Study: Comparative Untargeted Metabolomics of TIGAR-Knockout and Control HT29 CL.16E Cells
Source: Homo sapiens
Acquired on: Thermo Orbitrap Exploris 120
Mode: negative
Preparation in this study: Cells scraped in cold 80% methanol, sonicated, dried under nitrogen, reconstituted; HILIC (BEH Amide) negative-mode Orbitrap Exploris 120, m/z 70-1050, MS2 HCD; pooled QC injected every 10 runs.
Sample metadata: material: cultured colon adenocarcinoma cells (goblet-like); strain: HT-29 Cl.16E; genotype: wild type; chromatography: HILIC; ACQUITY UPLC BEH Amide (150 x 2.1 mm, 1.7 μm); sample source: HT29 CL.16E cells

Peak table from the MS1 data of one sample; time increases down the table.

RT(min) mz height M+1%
5.68 174.9469 4.6e6 -
5.68 428.1089 4.1e6 16
5.68 226.0486 3.2e6 9
5.68 88.0404 2.0e6 -
5.68 836.1298 2.0e6 26
5.68 302.1011 1.5e6 -
5.68 513.1983 1.3e6 15
5.68 594.1852 1.3e6 27
5.68 203.0866 1.2e6 -
5.68 89.0244 8.3e5 -
5.68 175.0248 7.2e5 -
5.68 966.2544 7.0e5 -
5.68 601.0092 5.2e5 -
5.68 213.0170 5.2e5 -
5.68 417.5609 5.1e5 -
5.68 649.0067 4.8e5 56
5.68 698.9861 4.6e5 -
5.68 192.9883 4.6e5 -
5.68 290.5555 2.0e6 24
5.68 113.0244 1.3e6 -
5.68 181.0272 9.4e5 -
5.68 868.2778 7.3e5 43
5.68 591.9822 4.8e5 -
5.69 76.9700 5.1e6 -
5.69 425.1455 2.6e6 15
5.69 523.1227 4.7e5 -
5.69 243.0622 4.7e5 -
5.69 152.9959 2.6e6 -
5.69 445.0528 5.8e5 -
5.69 198.0327 2.2e6 -
5.69 352.0926 5.8e5 -
5.70 266.0200 7.9e5 -
5.70 112.9611 1.9e6 -
5.71 154.9751 2.7e6 -
5.71 554.0868 4.7e5 -
5.72 302.0518 3.8e6 13
5.72 320.0624 3.5e6 15
5.72 394.9782 1.7e6 10
5.72 240.0514 1.3e6 17
5.72 319.0437 6.5e5 -
5.73 154.9751 3.0e6 -
5.73 198.0327 1.7e6 -
5.73 178.8843 1.4e6 -
5.73 356.9987 7.9e5 -
5.73 307.1148 5.9e5 -
5.73 259.0225 4.0e6 8
5.73 176.9266 5.2e5 -
5.73 116.0717 4.8e5 -
5.74 414.8455 2.7e6 -
5.74 412.8819 7.7e5 -
5.74 512.8228 2.3e6 -
5.74 184.9856 1.7e6 -
5.74 112.9611 1.5e6 -
5.74 74.0247 9.2e5 -
5.75 178.8843 1.9e6 -
5.75 198.9179 1.1e6 -
5.75 563.1237 4.7e5 -
5.75 191.0197 1.6e6 -
5.75 114.0561 7.7e5 -
5.76 466.0019 5.0e5 22
5.76 174.9469 3.6e6 -
5.76 523.9990 1.1e6 -
5.76 136.9646 9.7e5 -
5.76 346.0553 6.9e5 -
5.76 258.0385 6.0e5 -
5.77 292.9470 8.3e5 -
5.77 422.0871 2.2e6 16
5.77 112.9611 1.7e6 -
5.77 576.0275 4.8e5 17
5.78 352.9675 2.0e6 7
5.78 194.9004 5.5e5 -
5.78 183.9675 1.4e6 -
5.78 197.8950 1.2e6 -
5.79 191.0197 1.9e6 -
5.80 154.9751 4.8e6 -
5.80 581.1342 1.2e6 24
5.80 306.0402 1.2e6 -
5.80 154.0275 1.8e6 -
5.80 474.8125 4.4e5 -
5.81 606.0745 7.1e5 -
5.82 135.9451 2.3e6 -
5.82 233.9574 2.3e6 -
5.82 138.9802 1.4e6 -
5.82 88.0404 1.4e6 9
5.82 137.9406 8.7e5 -
5.82 325.1844 7.4e5 -
5.82 168.9910 6.7e5 -
5.82 370.9781 4.6e5 -
5.82 154.9751 4.9e6 -
5.82 356.9988 3.8e6 -
5.82 399.9237 1.1e6 -
5.82 199.0013 7.7e5 -
5.82 424.9889 6.6e5 -
5.82 300.9787 6.2e5 -
5.82 257.0069 5.5e5 -
5.82 416.9656 4.9e5 -
5.82 415.0046 4.6e5 -
5.82 534.5685 4.6e5 42
5.83 277.0331 1.8e6 8
5.83 117.0194 7.2e5 -
